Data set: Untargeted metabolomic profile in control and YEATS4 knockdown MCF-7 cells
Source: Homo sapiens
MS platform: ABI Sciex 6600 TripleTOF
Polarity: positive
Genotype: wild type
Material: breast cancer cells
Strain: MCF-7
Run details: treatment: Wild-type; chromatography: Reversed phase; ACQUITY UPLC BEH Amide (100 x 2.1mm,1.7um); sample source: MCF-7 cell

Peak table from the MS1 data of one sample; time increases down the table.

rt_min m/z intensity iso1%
8.54 714.673 6.0e3 -
8.54 714.842 4.5e3 -
8.54 779.552 4.2e3 -
8.54 857.507 3.5e3 -
8.54 952.787 2.9e3 -
8.54 1071.509 2.4e3 -
8.54 659.776 2.4e3 -
8.54 952.900 2.4e3 -
8.54 955.006 2.3e3 -
8.54 715.010 2.1e3 -
8.54 859.605 2.1e3 -
8.54 1074.383 1.9e3 -
8.54 1074.259 1.8e3 -
8.54 954.893 1.7e3 105
8.54 953.009 1.7e3 -
8.54 1071.258 1.6e3 130
8.54 1074.129 1.4e3 74
8.54 661.620 1.3e3 -
8.55 859.906 1.7e3 -
8.56 179.134 5.2e3 19
8.58 230.195 1.5e3 17
8.58 152.075 1.5e3 -
8.59 485.328 6.9e3 31
8.61 234.654 1.6e3 -
8.65 298.199 1.0e4 17
8.65 343.248 2.8e3 19
8.67 185.637 1.5e3 -
8.78 409.227 2.3e3 19
8.87 466.321 1.4e3 -
8.89 234.165 1.6e3 30
8.91 233.663 5.6e3 -
8.91 93.047 3.5e3 -
8.92 83.063 5.1e3 -
8.92 111.078 4.5e3 -
8.92 95.063 2.4e3 -
8.93 157.085 7.1e3 -
8.95 710.108 1.9e3 -
8.98 145.012 2.0e3 -
9.15 252.674 1.4e3 -
9.17 252.173 4.6e3 -
9.17 188.182 1.8e3 -
9.17 503.339 1.6e3 -
9.25 159.002 1.5e3 -
9.27 98.978 9.6e3 -
9.36 252.179 2.0e3 -
9.45 178.064 2.6e3 -
9.46 122.085 1.5e3 -
9.48 359.138 1.4e3 -
9.49 118.090 9.6e3 -
9.49 301.153 1.6e3 -
9.52 268.116 1.0e4 -
9.53 208.178 6.4e3 15
9.54 237.205 3.5e3 -
9.54 708.543 2.9e3 47
9.54 663.483 2.6e3 42
9.54 680.509 1.9e3 52
9.55 169.139 4.2e3 -
9.55 537.418 1.8e3 39
9.55 560.494 1.7e3 38
9.55 515.435 1.6e3 33
9.55 532.462 1.5e3 51
9.56 647.487 1.5e3 53
9.59 353.949 2.6e3 6
9.59 147.083 1.8e3 -
9.63 137.111 1.4e3 -
9.80 130.054 3.2e3 -
9.98 339.359 3.8e3 -
10.02 228.204 1.8e3 20
10.07 513.966 1.4e3 37
10.18 130.163 2.0e3 -
10.31 239.098 1.7e3 -
10.72 124.062 1.5e3 -
10.86 247.103 1.3e3 -
11.35 124.062 1.8e3 -
11.60 497.475 1.4e3 -
11.63 511.493 1.6e3 -
11.79 124.062 1.6e3 -
11.87 124.090 1.8e3 -
